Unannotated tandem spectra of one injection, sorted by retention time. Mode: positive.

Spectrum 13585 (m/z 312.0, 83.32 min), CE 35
top [>50%]: 283.8 311.9
high [20-50%]: 246.0 269.8
mid [5-20%]: 203.9 205.9 209.8 248.0 285.0 294.0 295.1
low [<5%]: 156.0 157.0 178.0 204.8 210.9 214.3 219.9 246.9 248.8 252.1 253.9 266.1 267.1 271.0 275.2 276.3 289.0

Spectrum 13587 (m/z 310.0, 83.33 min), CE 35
top [>50%]: 282.0 309.8
high [20-50%]: 245.8 267.8
mid [5-20%]: 203.8 244.0
low [<5%]: 176.9 180.0 201.9 208.0 209.0 210.1 211.1 240.0 247.1 268.7 292.2

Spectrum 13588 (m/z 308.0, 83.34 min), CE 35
top [>50%]: 279.9 307.9
high [20-50%]: 243.9 265.8
mid [5-20%]: 201.9 245.1
low [<5%]: 174.9 180.0 208.0 209.1 237.8 248.0 267.2 280.9 290.1 290.9

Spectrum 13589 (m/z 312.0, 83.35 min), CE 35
top [>50%]: 283.9 311.9
high [20-50%]: 245.8 269.9
mid [5-20%]: 203.9 247.0 248.0 294.0
low [<5%]: 156.0 168.1 169.1 182.0 194.2 206.0 208.0 208.9 209.8 210.9 226.6 234.1 238.1 248.9 254.1 266.0 268.8 270.9 284.9 295.0

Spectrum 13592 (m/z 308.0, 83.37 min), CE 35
top [>50%]: 279.9 307.9
high [20-50%]: 244.0 265.8
mid [5-20%]: 201.8 245.0
low [<5%]: 175.0 180.1 207.9 209.0 215.8 267.0 281.0 289.4 290.1

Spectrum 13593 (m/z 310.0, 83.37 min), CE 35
top [>50%]: 281.9 309.9
high [20-50%]: 246.0 267.8
mid [5-20%]: 203.8 243.9 245.4
low [<5%]: 176.8 179.9 201.9 207.9 209.0 210.0 211.0 224.8 239.9 247.0 283.0 292.0

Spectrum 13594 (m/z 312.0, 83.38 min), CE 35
top [>50%]: 283.8 311.9
high [20-50%]: 246.0 269.8
mid [5-20%]: 203.9 246.9 247.9 294.2
low [<5%]: 114.0 139.0 156.1 168.9 176.2 176.9 205.8 208.0 209.0 210.1 211.1 248.9 253.1 254.0 266.7 270.9 276.1 277.0 294.9 303.3

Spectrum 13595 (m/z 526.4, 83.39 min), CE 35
top [>50%]: 327.1 509.0
low [<5%]: 220.9 239.0 309.1 414.2

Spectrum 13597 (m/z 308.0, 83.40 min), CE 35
top [>50%]: 279.9 307.9
high [20-50%]: 243.9 265.8
mid [5-20%]: 202.0 245.0 290.2
low [<5%]: 174.9 180.0 208.0 208.9 246.1 266.9 271.9 273.2 280.8 289.5

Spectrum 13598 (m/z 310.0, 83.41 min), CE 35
top [>50%]: 281.9 309.9
high [20-50%]: 245.9 267.8
mid [5-20%]: 203.9 243.9
low [<5%]: 174.9 176.9 201.9 208.1 209.1 210.0 211.1 239.8 241.9 245.2 247.0 268.9 283.0 292.0

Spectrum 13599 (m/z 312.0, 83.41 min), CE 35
top [>50%]: 283.9 311.9
high [20-50%]: 246.0 269.7
mid [5-20%]: 203.9 248.0 294.1
low [<5%]: 149.0 151.1 152.2 178.8 182.2 205.8 207.9 208.9 210.1 211.1 227.0 238.0 241.7 247.0 248.9 253.2 254.0 270.9 276.2 284.7 295.0

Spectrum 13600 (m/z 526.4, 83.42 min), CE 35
top [>50%]: 327.0
high [20-50%]: 509.0
mid [5-20%]: 508.4
low [<5%]: 177.0 220.9 414.2

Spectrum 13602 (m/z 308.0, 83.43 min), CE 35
top [>50%]: 279.9 307.9
high [20-50%]: 243.9 265.9
mid [5-20%]: 201.9 245.0
low [<5%]: 164.1 174.9 179.9 208.0 209.1 223.0 266.9 272.1 281.0 290.1 291.0

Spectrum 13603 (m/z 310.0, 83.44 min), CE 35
top [>50%]: 281.9 309.9
high [20-50%]: 245.8 267.9
mid [5-20%]: 203.9 243.9
low [<5%]: 175.0 176.9 201.8 208.1 209.0 210.0 211.0 239.9 247.0 263.8 268.9 283.1 292.1

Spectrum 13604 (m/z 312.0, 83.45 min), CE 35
top [>50%]: 283.9 311.9
high [20-50%]: 246.0 269.8
mid [5-20%]: 203.8 247.9 294.0
low [<5%]: 107.9 109.1 113.9 123.9 124.6 178.1 179.0 193.7 198.1 205.9 209.0 209.9 234.9 236.9 252.4 267.1 270.8 282.0 285.0 294.9 303.1

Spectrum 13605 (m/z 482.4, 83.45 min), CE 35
top [>50%]: 283.1 465.0
mid [5-20%]: 464.4
low [<5%]: 425.3

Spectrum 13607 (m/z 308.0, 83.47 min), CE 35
top [>50%]: 279.8 307.9
high [20-50%]: 243.9 265.8
mid [5-20%]: 201.8 245.0 290.0
low [<5%]: 174.9 179.8 208.0 209.0 223.2 237.9 266.9 280.8 291.1

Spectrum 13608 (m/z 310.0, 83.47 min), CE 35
top [>50%]: 281.9 309.9
high [20-50%]: 245.8 267.9
mid [5-20%]: 203.9 244.0
low [<5%]: 177.0 201.9 208.0 208.9 210.0 224.9 239.8 241.8 247.0 268.9 292.2

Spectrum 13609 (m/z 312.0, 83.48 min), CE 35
top [>50%]: 283.9 311.9
high [20-50%]: 245.9 269.8
mid [5-20%]: 203.8 247.9 294.0 295.0
low [<5%]: 113.7 123.9 141.1 155.7 205.1 205.8 210.0 210.9 224.9 226.8 237.0 238.2 241.9 246.8 249.1 251.9 261.9 280.9 282.0 285.0

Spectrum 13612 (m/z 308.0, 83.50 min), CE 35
top [>50%]: 279.9 307.9
high [20-50%]: 243.9 265.8
mid [5-20%]: 201.9 245.0
low [<5%]: 174.8 180.0 208.0 208.9 222.8 248.0 267.0 280.9 290.1

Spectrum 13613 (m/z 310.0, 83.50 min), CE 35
top [>50%]: 281.9 309.9
high [20-50%]: 246.0 267.9
mid [5-20%]: 203.8 243.9
low [<5%]: 174.9 176.8 201.8 207.9 209.0 210.0 210.9 224.9 240.0 245.1 247.1 274.3 291.9

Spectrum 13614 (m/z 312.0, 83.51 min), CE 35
top [>50%]: 283.9 312.0
high [20-50%]: 246.0 269.8
mid [5-20%]: 203.8 247.1 248.0 294.0
low [<5%]: 156.0 163.2 180.0 193.5 206.0 208.3 210.0 211.0 234.1 241.2 252.1 267.1 270.6 276.0 277.0 281.1 281.9 284.7 295.1 303.0

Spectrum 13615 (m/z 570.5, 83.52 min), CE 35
top [>50%]: 371.1
high [20-50%]: 553.0
mid [5-20%]: 541.4
low [<5%]: 177.0 265.1 283.1 326.9 353.0

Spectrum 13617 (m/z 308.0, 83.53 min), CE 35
top [>50%]: 279.9 307.9
high [20-50%]: 243.9 265.9
mid [5-20%]: 201.9 244.9 290.0
low [<5%]: 105.9 164.1 174.8 179.9 207.9 209.0 223.0 237.9 250.1 266.9 280.9

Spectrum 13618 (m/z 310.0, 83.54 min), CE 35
top [>50%]: 281.9 309.9
high [20-50%]: 245.9 267.9
mid [5-20%]: 203.9 243.9
low [<5%]: 177.0 179.9 201.9 207.9 209.0 210.0 211.0 218.0 244.9 246.9 282.7 292.1

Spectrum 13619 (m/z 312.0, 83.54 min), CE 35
top [>50%]: 283.8 311.9
high [20-50%]: 245.9 269.8
mid [5-20%]: 247.9 294.1 295.0
low [<5%]: 113.1 113.9 122.9 151.0 156.0 176.6 179.8 194.8 203.8 205.9 210.0 210.9 217.1 234.0 247.3 249.1 252.0 276.2 277.1 281.8 284.8

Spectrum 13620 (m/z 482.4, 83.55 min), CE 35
top [>50%]: 283.1 465.0

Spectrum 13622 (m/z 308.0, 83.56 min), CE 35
top [>50%]: 279.9 307.9
high [20-50%]: 243.9 265.9
mid [5-20%]: 201.8 244.9 290.1
low [<5%]: 164.0 174.9 208.0 209.0 222.8 237.8 272.1 281.0

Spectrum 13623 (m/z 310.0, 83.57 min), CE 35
top [>50%]: 281.9 309.9
high [20-50%]: 245.9 267.9
mid [5-20%]: 203.8 243.9
low [<5%]: 176.9 202.0 208.1 209.0 210.0 210.9 246.9 292.0

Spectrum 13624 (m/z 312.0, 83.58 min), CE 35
top [>50%]: 283.8 311.9
high [20-50%]: 246.0 269.8
mid [5-20%]: 155.8 203.9 205.8 247.9 294.0 295.0
low [<5%]: 176.8 178.8 179.9 182.1 194.0 195.7 208.0 209.2 210.0 211.1 226.8 245.3 246.9 251.4 252.1 271.0 275.9 285.0

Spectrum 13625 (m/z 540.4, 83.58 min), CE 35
top [>50%]: 327.1
high [20-50%]: 523.1
low [<5%]: 176.9 220.9 309.0 341.0 491.2 509.4 522.4 525.5

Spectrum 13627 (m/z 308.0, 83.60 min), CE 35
top [>50%]: 279.9 307.9
high [20-50%]: 244.0 265.8
mid [5-20%]: 201.8 245.0 290.0
low [<5%]: 174.8 180.0 208.0 208.9 223.0 237.7 272.1 281.0 291.0

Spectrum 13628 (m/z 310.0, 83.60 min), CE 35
top [>50%]: 281.8 309.9
high [20-50%]: 245.9 267.7
mid [5-20%]: 203.9 244.0
low [<5%]: 176.9 201.9 207.9 209.0 210.0 211.0 224.9 239.9 245.0 247.0 268.9 292.0

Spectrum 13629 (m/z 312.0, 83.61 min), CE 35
top [>50%]: 283.9 311.9
high [20-50%]: 246.0 269.8
mid [5-20%]: 203.7 206.0 247.0 247.9 294.1
low [<5%]: 110.0 176.2 178.8 208.0 209.0 210.0 210.9 213.1 241.8 249.1 252.3 254.1 255.2 267.1 271.1 276.0 280.9 295.1

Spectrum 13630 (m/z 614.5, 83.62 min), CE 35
top [>50%]: 415.1
high [20-50%]: 597.0
mid [5-20%]: 449.1
low [<5%]: 177.0 221.0 265.1 309.0 327.2 371.1 396.9 448.1

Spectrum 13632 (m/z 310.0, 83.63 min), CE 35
top [>50%]: 281.9 309.8
high [20-50%]: 245.9 267.9
mid [5-20%]: 203.8 244.0 247.0
low [<5%]: 174.7 177.1 201.9 208.0 208.9 209.9 211.0 224.8 241.9 245.1 282.8 292.1

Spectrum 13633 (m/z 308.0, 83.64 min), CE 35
top [>50%]: 279.8 307.9
high [20-50%]: 243.9 265.8
mid [5-20%]: 201.8
low [<5%]: 105.9 164.1 174.9 180.0 207.8 209.0 216.0 245.0 266.7 280.9 290.1

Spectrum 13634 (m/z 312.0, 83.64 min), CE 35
top [>50%]: 283.9 311.9
high [20-50%]: 245.9 269.9
mid [5-20%]: 203.8 247.2 248.1 294.1
low [<5%]: 176.9 198.9 205.3 206.1 209.0 210.0 211.0 214.3 241.9 243.8 249.0 252.0 254.3 266.0 266.9 270.9 276.1 281.5 282.9 295.0

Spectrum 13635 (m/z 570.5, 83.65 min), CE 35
top [>50%]: 371.1
high [20-50%]: 553.1
mid [5-20%]: 541.4
low [<5%]: 177.0 221.0 264.9 283.0 327.2 542.3 552.4 561.5

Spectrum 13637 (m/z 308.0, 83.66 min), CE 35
top [>50%]: 279.9 307.9
high [20-50%]: 243.9 265.8
mid [5-20%]: 201.8 244.9
low [<5%]: 163.9 174.9 180.0 207.9 209.0 222.9 240.0 281.0 290.0

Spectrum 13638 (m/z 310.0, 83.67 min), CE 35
top [>50%]: 281.9 309.9
high [20-50%]: 245.8 267.8
mid [5-20%]: 203.9 244.0 247.0
low [<5%]: 177.0 201.9 208.0 208.9 209.9 211.2 239.9 268.9 282.9 292.0

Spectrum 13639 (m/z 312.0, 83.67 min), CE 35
top [>50%]: 283.9 311.9
high [20-50%]: 246.0 269.9
mid [5-20%]: 203.9 248.0 294.2
low [<5%]: 111.9 122.9 163.5 176.9 181.9 190.9 201.9 204.9 206.0 209.9 246.9 248.9 252.2 266.2 267.1 270.9 281.0 281.9 284.9 293.2 295.1

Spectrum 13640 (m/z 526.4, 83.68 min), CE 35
top [>50%]: 327.2 509.0
low [<5%]: 177.1 220.9 239.2 414.2

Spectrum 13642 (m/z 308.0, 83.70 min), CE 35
top [>50%]: 279.9 308.0
high [20-50%]: 244.0 265.9
mid [5-20%]: 201.9 245.0 290.1
low [<5%]: 174.7 208.0 209.0 223.0 237.8 281.0

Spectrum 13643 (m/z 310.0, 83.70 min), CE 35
top [>50%]: 281.9 309.9
high [20-50%]: 245.8 267.9
mid [5-20%]: 203.9 243.9
low [<5%]: 176.7 201.9 208.1 208.9 210.1 211.0 240.0 242.0 247.0 292.1

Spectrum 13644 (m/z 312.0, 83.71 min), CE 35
top [>50%]: 283.9 311.9
high [20-50%]: 245.8 269.8
mid [5-20%]: 203.9 248.0 294.1
low [<5%]: 114.0 155.8 179.6 181.9 206.0 209.9 224.0 238.2 246.9 248.9 251.2 252.1 254.1 267.1 268.1 270.7 276.1 277.0 280.9 284.9 295.0

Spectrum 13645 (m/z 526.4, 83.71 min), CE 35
top [>50%]: 327.1 509.0
low [<5%]: 177.0 239.1 309.0

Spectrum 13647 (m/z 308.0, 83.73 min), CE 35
top [>50%]: 279.9 307.9
high [20-50%]: 243.9 265.8
mid [5-20%]: 201.9 245.0
low [<5%]: 164.1 174.8 179.9 208.0 209.0 222.8 237.9 266.9 271.8 281.0 289.5 290.2

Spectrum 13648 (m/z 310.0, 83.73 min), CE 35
top [>50%]: 281.9 309.8
high [20-50%]: 246.0 267.9
mid [5-20%]: 203.9 243.9
low [<5%]: 177.0 180.0 202.0 207.9 208.9 209.9 211.0 224.9 239.8 245.2 247.1 283.0 292.1

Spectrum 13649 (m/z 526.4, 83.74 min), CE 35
top [>50%]: 327.1
high [20-50%]: 509.0
mid [5-20%]: 508.4
low [<5%]: 176.9 221.0 309.0 414.1

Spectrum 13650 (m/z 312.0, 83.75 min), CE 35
top [>50%]: 283.8 311.9
high [20-50%]: 245.9 269.8
mid [5-20%]: 203.9 210.1 248.0 285.0 294.1
low [<5%]: 114.1 155.9 173.2 197.0 205.9 209.1 210.9 233.3 241.0 246.9 248.9 252.2 254.1 256.3 267.0 270.9 276.0 276.9 294.8

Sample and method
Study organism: Solanum lycopersicum
Mass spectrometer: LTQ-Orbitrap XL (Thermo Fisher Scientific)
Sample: dev stage: stage 2 fruit; tissue: fruit; organism: Solanum lycopersicum
Project: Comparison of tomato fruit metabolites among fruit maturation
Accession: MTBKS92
